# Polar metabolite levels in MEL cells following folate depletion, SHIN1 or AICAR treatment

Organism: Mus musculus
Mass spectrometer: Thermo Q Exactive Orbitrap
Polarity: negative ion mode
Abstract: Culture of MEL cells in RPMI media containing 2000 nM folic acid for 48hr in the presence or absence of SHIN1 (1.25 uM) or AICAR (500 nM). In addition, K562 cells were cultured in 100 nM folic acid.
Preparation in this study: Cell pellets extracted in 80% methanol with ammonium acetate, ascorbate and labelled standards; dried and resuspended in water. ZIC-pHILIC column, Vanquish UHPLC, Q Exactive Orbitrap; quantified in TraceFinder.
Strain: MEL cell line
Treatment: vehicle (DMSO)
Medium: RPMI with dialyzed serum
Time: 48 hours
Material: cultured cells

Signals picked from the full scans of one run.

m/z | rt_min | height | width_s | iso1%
85.999 | 0.08 | 1.6e5 | 17 | -
232.924 | 0.08 | 1.2e5 | 6 | -
128.035 | 0.18 | 2.0e5 | 6 | -
116.928 | 0.26 | 4.6e5 | 45 | -
117.019 | 0.26 | 1.8e5 | 56 | -
95.980 | 0.28 | 2.7e5 | 44 | -
128.035 | 0.38 | 2.1e5 | 11 | -
94.993 | 0.41 | 7.0e4 | 11 | -
76.970 | 0.53 | 3.4e5 | 9 | -
94.993 | 0.53 | 7.6e4 | 23 | -
105.019 | 0.76 | 3.1e5 | 18 | -
76.970 | 0.83 | 3.4e5 | 21 | -
95.980 | 0.91 | 2.5e5 | 9 | -
128.035 | 0.91 | 1.9e5 | 20 | -
94.993 | 0.91 | 6.5e4 | 20 | -
95.980 | 1.01 | 2.6e5 | 27 | -
128.035 | 1.11 | 1.8e5 | 12 | -
117.019 | 1.24 | 1.5e5 | 17 | -
116.959 | 1.24 | 1.3e5 | 17 | -
94.993 | 1.29 | 5.8e4 | 17 | -
154.947 | 1.49 | 7.6e4 | 63 | -
116.959 | 1.56 | 1.5e5 | 121 | -
911.567 | 1.64 | 5.6e5 | 13 | 53
865.506 | 1.64 | 5.1e5 | 10 | 50
745.504 | 1.64 | 4.8e5 | 10 | 55
834.529 | 1.64 | 4.6e5 | 12 | -
832.515 | 1.64 | 2.8e5 | 10 | -
793.505 | 1.64 | 2.6e5 | 10 | 50
867.519 | 1.64 | 2.3e5 | 9 | 44
771.521 | 1.64 | 1.9e5 | 12 | 73
791.490 | 1.64 | 1.9e5 | 10 | 38
719.489 | 1.64 | 1.5e5 | 12 | -
817.505 | 1.64 | 1.3e5 | 9 | 37
797.536 | 1.64 | 1.3e5 | 9 | 57
843.522 | 1.64 | 8.3e4 | 10 | 69
873.552 | 1.64 | 7.3e4 | 17 | 52
580.363 | 1.64 | 7.0e4 | 10 | 63
855.507 | 1.64 | 6.5e4 | 14 | 87
909.552 | 1.66 | 5.8e5 | 13 | 50
808.516 | 1.66 | 4.6e5 | 12 | 48
786.532 | 1.66 | 4.6e5 | 16 | 45
835.535 | 1.66 | 4.4e5 | 17 | 63
945.358 | 1.66 | 4.1e5 | 12 | 59
859.538 | 1.66 | 3.4e5 | 16 | 58
833.520 | 1.66 | 3.2e5 | 13 | -
782.501 | 1.66 | 3.0e5 | 13 | 44
810.533 | 1.66 | 3.0e5 | 13 | 43
806.501 | 1.66 | 2.9e5 | 12 | 57
784.517 | 1.66 | 2.6e5 | 14 | 48
465.304 | 1.66 | 2.4e5 | 9 | 31
907.536 | 1.66 | 2.0e5 | 12 | 59
881.522 | 1.66 | 1.8e5 | 13 | 56
392.761 | 1.66 | 1.3e5 | 16 | 53
403.753 | 1.66 | 9.7e4 | 12 | 58
365.737 | 1.66 | 9.0e4 | 12 | 59
769.506 | 1.66 | 8.6e4 | 10 | 48
416.760 | 1.66 | 8.3e4 | 14 | 59
463.264 | 1.66 | 7.7e4 | 10 | 49
449.248 | 1.66 | 7.1e4 | 13 | 57
415.753 | 1.66 | 6.7e4 | 9 | 47
780.485 | 1.66 | 6.3e4 | 13 | 53
581.370 | 1.66 | 5.8e4 | 15 | 61
567.356 | 1.66 | 5.8e4 | 9 | 68
390.745 | 1.66 | 5.8e4 | 10 | -
887.567 | 1.69 | 7.7e5 | 17 | 50
861.553 | 1.69 | 6.7e5 | 17 | 51
760.518 | 1.69 | 6.0e5 | 19 | 42
764.524 | 1.69 | 4.9e5 | 22 | 52
732.484 | 1.69 | 3.9e5 | 16 | 39
758.501 | 1.69 | 3.2e5 | 14 | 42
857.522 | 1.69 | 2.2e5 | 14 | 60
379.753 | 1.69 | 2.0e5 | 12 | 43
697.293 | 1.69 | 1.8e5 | 10 | 34
812.548 | 1.69 | 1.4e5 | 13 | 50
378.745 | 1.69 | 1.2e5 | 10 | -
393.373 | 1.69 | 6.8e4 | 14 | -
391.753 | 1.69 | 6.6e4 | 13 | -
875.569 | 1.69 | 5.8e4 | 17 | -
863.568 | 1.71 | 3.4e5 | 22 | 45
365.342 | 1.71 | 2.6e5 | 13 | 27
473.282 | 1.71 | 2.4e5 | 12 | 32
367.358 | 1.71 | 1.9e5 | 14 | 29
722.515 | 1.71 | 1.7e5 | 25 | 47
736.494 | 1.71 | 1.5e5 | 16 | 51
713.012 | 1.71 | 1.4e5 | 12 | -
684.265 | 1.71 | 1.4e5 | 10 | 32
800.991 | 1.71 | 1.2e5 | 9 | -
720.498 | 1.71 | 1.1e5 | 17 | 56
712.296 | 1.71 | 1.1e5 | 10 | -
776.554 | 1.71 | 1.0e5 | 20 | 40
425.257 | 1.71 | 9.8e4 | 12 | -
656.232 | 1.71 | 8.0e4 | 9 | -
339.327 | 1.71 | 7.5e4 | 13 | -
404.760 | 1.71 | 7.0e4 | 17 | -
344.204 | 1.71 | 6.2e4 | 12 | -
337.311 | 1.71 | 5.7e4 | 13 | -
738.510 | 1.73 | 3.3e5 | 20 | 55
337.205 | 1.73 | 2.1e5 | 13 | 22
381.231 | 1.73 | 1.5e5 | 13 | -
311.295 | 1.73 | 1.1e5 | 11 | -
804.542 | 1.73 | 9.6e4 | 17 | 46
830.594 | 1.73 | 8.4e4 | 32 | -
309.279 | 1.73 | 7.9e4 | 16 | -
353.200 | 1.76 | 6.1e5 | 13 | 15
339.200 | 1.76 | 6.0e5 | 11 | 24
397.226 | 1.76 | 3.8e5 | 13 | 22
536.504 | 1.76 | 3.2e5 | 13 | 34
644.600 | 1.76 | 2.4e5 | 17 | 46
441.252 | 1.76 | 2.0e5 | 13 | 22
866.559 | 1.76 | 1.1e5 | 17 | 51
750.547 | 1.76 | 9.8e4 | 42 | -
840.543 | 1.76 | 9.7e4 | 14 | 48
388.155 | 1.76 | 8.3e4 | 16 | -
894.589 | 1.76 | 7.7e4 | 17 | 59
778.527 | 1.76 | 6.7e4 | 20 | 58
329.191 | 1.76 | 6.7e4 | 20 | -
305.215 | 1.76 | 6.3e4 | 11 | -
529.304 | 1.76 | 6.3e4 | 11 | -
790.526 | 1.78 | 4.8e5 | 19 | 47
343.321 | 1.78 | 3.4e5 | 14 | 29
253.217 | 1.78 | 2.6e5 | 23 | 22
804.579 | 1.78 | 2.2e5 | 36 | 53
313.078 | 1.78 | 2.1e5 | 16 | 21
816.542 | 1.78 | 1.8e5 | 17 | 57
868.574 | 1.78 | 1.7e5 | 19 | 50
291.199 | 1.78 | 1.5e5 | 11 | -
714.510 | 1.78 | 1.3e5 | 20 | -
788.549 | 1.78 | 1.3e5 | 27 | 47
485.278 | 1.78 | 1.2e5 | 11 | -
74.737 | 1.78 | 1.0e5 | 7 | -
742.541 | 1.78 | 9.2e4 | 40 | 60
415.343 | 1.78 | 8.3e4 | 14 | -
870.590 | 1.78 | 8.0e4 | 26 | 52
564.536 | 1.78 | 7.7e4 | 13 | -
688.494 | 1.78 | 7.6e4 | 33 | -
281.248 | 1.80 | 8.6e5 | 17 | 20
435.957 | 1.80 | 6.4e5 | 10 | 10
297.153 | 1.80 | 5.2e5 | 11 | 13
844.575 | 1.80 | 3.3e5 | 25 | 55
341.306 | 1.80 | 3.1e5 | 14 | 23
766.530 | 1.80 | 2.9e5 | 35 | 40
277.184 | 1.80 | 2.5e5 | 10 | -
389.327 | 1.80 | 2.5e5 | 14 | 29
842.559 | 1.80 | 1.9e5 | 17 | 41
79.957 | 1.80 | 1.7e5 | 9 | -
806.557 | 1.80 | 1.6e5 | 30 | -
689.477 | 1.80 | 1.4e5 | 14 | 45
243.123 | 1.80 | 1.2e5 | 10 | -
269.248 | 1.80 | 1.1e5 | 14 | -
618.584 | 1.80 | 1.1e5 | 19 | 49
892.573 | 1.80 | 1.0e5 | 16 | 50
698.515 | 1.80 | 9.2e4 | 30 | -
640.401 | 1.80 | 9.2e4 | 9 | -
632.600 | 1.80 | 9.2e4 | 22 | 36
571.166 | 1.80 | 8.5e4 | 14 | -
645.451 | 1.80 | 6.9e4 | 26 | -
260.946 | 1.80 | 6.8e4 | 7 | -
79.955 | 1.80 | 6.6e4 | 7 | -
325.147 | 1.80 | 6.4e4 | 7 | -
315.290 | 1.83 | 7.5e5 | 14 | 22
369.980 | 1.83 | 4.3e5 | 9 | 10
218.986 | 1.83 | 2.9e5 | 11 | -
390.239 | 1.83 | 2.5e5 | 13 | 23
241.217 | 1.83 | 2.1e5 | 13 | 19
724.531 | 1.83 | 1.1e5 | 33 | 41
279.127 | 1.83 | 7.7e4 | 10 | -
279.233 | 1.83 | 7.3e4 | 20 | -
661.445 | 1.83 | 6.1e4 | 13 | -
227.201 | 1.85 | 5.8e5 | 13 | 17
299.258 | 1.85 | 2.0e5 | 13 | -
447.134 | 1.85 | 1.7e5 | 12 | -
196.984 | 1.85 | 1.6e5 | 13 | -
436.244 | 1.85 | 1.3e5 | 12 | -
716.526 | 1.85 | 1.3e5 | 43 | -
248.079 | 1.85 | 8.8e4 | 12 | -
699.497 | 1.85 | 8.8e4 | 36 | 52
749.501 | 1.85 | 7.1e4 | 9 | -
267.232 | 1.85 | 6.8e4 | 13 | -
282.948 | 1.85 | 6.3e4 | 7 | -
506.288 | 1.85 | 5.9e4 | 17 | -
752.557 | 1.85 | 5.9e4 | 20 | -
821.576 | 1.88 | 9.2e5 | 40 | 26
239.059 | 1.88 | 6.3e5 | 13 | -
303.144 | 1.88 | 5.3e5 | 9 | 17
205.159 | 1.88 | 3.9e5 | 14 | 14
778.563 | 1.88 | 3.0e5 | 36 | 50
223.028 | 1.88 | 2.0e5 | 13 | -
832.573 | 1.88 | 1.2e5 | 27 | 43
221.154 | 1.88 | 1.2e5 | 35 | -
269.131 | 1.88 | 9.2e4 | 10 | -
437.239 | 1.88 | 7.2e4 | 13 | -
528.272 | 1.88 | 6.5e4 | 16 | -
341.160 | 1.88 | 6.3e4 | 9 | -
385.178 | 1.88 | 6.0e4 | 10 | -
646.615 | 1.90 | 5.1e5 | 30 | 54
168.989 | 1.90 | 4.6e5 | 6 | -
599.320 | 1.90 | 4.3e5 | 19 | 36
277.144 | 1.90 | 2.2e5 | 10 | -
212.979 | 1.90 | 1.4e5 | 6 | -
213.186 | 1.90 | 1.3e5 | 12 | -
